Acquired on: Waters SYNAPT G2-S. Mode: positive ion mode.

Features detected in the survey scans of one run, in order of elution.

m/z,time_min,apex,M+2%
216.928,13.67,7.0e2,-
836.220,13.67,7.0e2,-
297.218,13.67,6.8e2,-
206.120,13.67,5.7e2,-
363.310,13.67,5.6e2,-
311.203,13.67,3.8e2,-
328.207,13.67,3.8e2,-
284.999,13.67,3.4e2,-
385.064,13.67,2.9e2,-
343.295,13.73,8.2e2,-
836.245,13.73,7.1e2,-
191.117,13.73,5.7e2,-
495.023,13.73,5.2e2,-
192.139,13.73,4.5e2,-
187.126,13.73,4.1e2,-
151.097,13.73,3.3e2,-
157.043,13.73,3.3e2,-
165.088,13.73,3.1e2,-
132.102,13.81,8.3e2,-
722.514,13.81,5.2e2,-
130.087,13.81,3.5e2,-
521.095,13.81,2.8e2,-
103.075,13.81,2.7e2,-
107.087,13.81,2.5e2,-
144.982,13.87,7.5e2,-
322.211,13.87,7.3e2,-
419.044,13.87,6.8e2,-
309.181,13.93,5.3e2,-
212.165,13.93,5.2e2,-
316.975,13.93,5.0e2,-
327.078,13.93,4.4e2,-
332.952,13.93,4.1e2,-
235.914,13.93,3.6e2,-
284.047,13.93,2.8e2,-
157.962,14.01,9.6e2,-
294.206,14.01,6.7e2,-
479.049,14.01,5.1e2,-
204.113,14.01,4.5e2,-
173.130,14.01,3.7e2,-
254.139,14.01,3.6e2,-
212.200,14.01,3.3e2,-
118.065,14.01,2.2e2,-
195.014,14.06,9.1e2,-
184.993,14.06,8.9e2,-
316.979,14.06,8.0e2,-
198.918,14.06,5.3e2,-
192.122,14.06,4.5e2,-
403.076,14.06,4.1e2,-
550.342,14.06,3.3e2,-
133.098,14.14,8.3e2,-
236.166,14.14,5.7e2,-
375.998,14.14,5.4e2,-
468.387,14.14,4.5e2,-
119.087,14.14,4.4e2,-
171.978,14.14,4.4e2,-
751.234,14.14,4.4e2,-
418.040,14.14,4.2e2,-
614.178,14.14,4.0e2,-
182.994,14.14,3.8e2,-
476.306,14.14,3.5e2,-
122.957,14.20,5.9e2,-
280.189,14.20,5.7e2,-
323.198,14.20,5.5e2,-
115.087,14.20,5.4e2,-
158.095,14.20,4.9e2,-
122.082,14.20,4.2e2,-
256.263,14.20,3.2e2,-
209.170,14.28,1.1e3,-
402.074,14.28,8.6e2,-
269.266,14.28,4.1e2,-
268.977,14.28,3.9e2,-
188.003,14.28,2.8e2,-
191.106,14.28,2.3e2,-
283.043,14.34,1.3e3,-
556.439,14.34,5.7e2,-
280.097,14.34,4.9e2,-
170.118,14.34,4.8e2,-
164.128,14.34,3.8e2,-
209.011,14.34,3.8e2,-
306.306,14.34,3.5e2,-
206.138,14.40,5.6e2,-
376.996,14.40,4.6e2,-
309.189,14.40,4.2e2,-
112.896,14.40,3.9e2,-
155.978,14.48,1.3e3,-
100.076,14.48,9.6e2,-
216.929,14.48,7.7e2,-
445.263,14.48,6.4e2,-
174.972,14.48,5.0e2,-
206.115,14.48,4.7e2,-
180.102,14.48,4.6e2,-
365.051,14.48,3.8e2,-
326.967,14.48,3.6e2,-
139.951,14.48,3.6e2,-
162.113,14.54,1.1e3,-
404.173,14.54,9.9e2,-
233.955,14.54,8.8e2,-
722.505,14.54,7.2e2,-
358.306,14.54,6.4e2,-
334.336,14.54,5.9e2,-
752.232,14.54,4.0e2,-
139.123,14.54,3.6e2,-
140.948,14.54,2.9e2,-
154.122,14.54,2.7e2,-
240.965,14.62,1.1e3,-
219.050,14.62,9.6e2,-
309.216,14.62,9.5e2,-
327.199,14.62,8.3e2,-
205.154,14.62,6.8e2,-
384.061,14.62,4.8e2,-
689.189,14.62,4.5e2,-
171.054,14.62,3.8e2,-
130.087,14.62,3.4e2,-
223.010,14.62,3.1e2,-
495.020,14.62,3.0e2,-
779.417,14.67,9.9e2,-
283.051,14.67,8.2e2,-
265.032,14.67,5.9e2,-
403.071,14.67,5.5e2,-
351.092,14.67,5.1e2,-
251.041,14.67,4.0e2,-
295.184,14.67,3.1e2,-
412.215,14.67,2.9e2,-
279.010,14.75,1.0e3,-
206.036,14.75,9.9e2,-
401.237,14.75,7.8e2,-
779.607,14.75,5.1e2,-
400.036,14.75,4.5e2,-
714.552,14.75,4.4e2,-
191.019,14.75,3.7e2,-
424.363,14.75,2.8e2,-
279.012,14.81,1.0e3,-
402.068,14.81,7.4e2,-
297.143,14.81,6.3e2,-
181.158,14.81,6.1e2,-
173.989,14.87,1.1e3,-
157.962,14.87,9.2e2,-
223.045,14.87,7.3e2,-
340.195,14.87,5.7e2,-
506.315,14.87,4.4e2,-
324.326,14.87,4.4e2,-
212.164,14.87,4.4e2,-
163.988,14.87,4.1e2,-
537.067,14.87,4.0e2,-
168.047,14.87,3.4e2,-
228.090,14.95,9.6e2,-
536.171,14.95,5.7e2,-
212.988,14.95,5.7e2,-
119.087,14.95,5.5e2,-
195.122,14.95,5.4e2,-
153.091,14.95,5.0e2,-
287.164,14.95,4.5e2,-
249.196,14.95,4.5e2,-
321.912,14.95,4.3e2,-
371.327,14.95,4.3e2,-
182.995,14.95,4.2e2,-
294.205,15.01,6.0e2,-
182.081,15.01,3.7e2,-
723.506,15.01,3.4e2,-
143.014,15.09,1.3e3,-
837.225,15.09,1.3e3,-
265.001,15.09,1.2e3,-
751.225,15.09,7.6e2,-
407.334,15.09,4.4e2,-
452.974,15.09,3.0e2,-
245.027,15.14,1.3e3,-
356.989,15.14,6.9e2,-
431.083,15.14,6.1e2,-
224.163,15.14,5.3e2,-
384.063,15.14,5.2e2,-
192.138,15.14,4.8e2,-
538.159,15.14,4.7e2,-
178.003,15.14,4.1e2,-
264.196,15.14,2.9e2,-
227.183,15.22,1.0e3,-
360.025,15.22,7.9e2,-
220.991,15.22,6.4e2,-
613.189,15.22,6.3e2,-
792.665,15.22,5.1e2,-
818.215,15.22,4.9e2,-
459.475,15.22,4.4e2,-
238.179,15.22,4.3e2,-
234.184,15.22,4.2e2,-
322.210,15.22,4.2e2,-
290.174,15.22,4.0e2,-
247.064,15.22,3.7e2,-
429.238,15.28,9.4e2,-
663.460,15.28,8.5e2,-
359.125,15.28,5.5e2,-
441.297,15.28,5.4e2,-
361.023,15.28,4.2e2,-
265.075,15.28,4.0e2,-
369.380,15.28,3.5e2,-
473.320,15.28,3.1e2,-
363.307,15.28,3.0e2,-
105.954,15.34,8.6e2,-
316.980,15.34,7.7e2,-
210.158,15.34,6.7e2,-
283.176,15.34,5.9e2,-
126.092,15.34,5.7e2,-
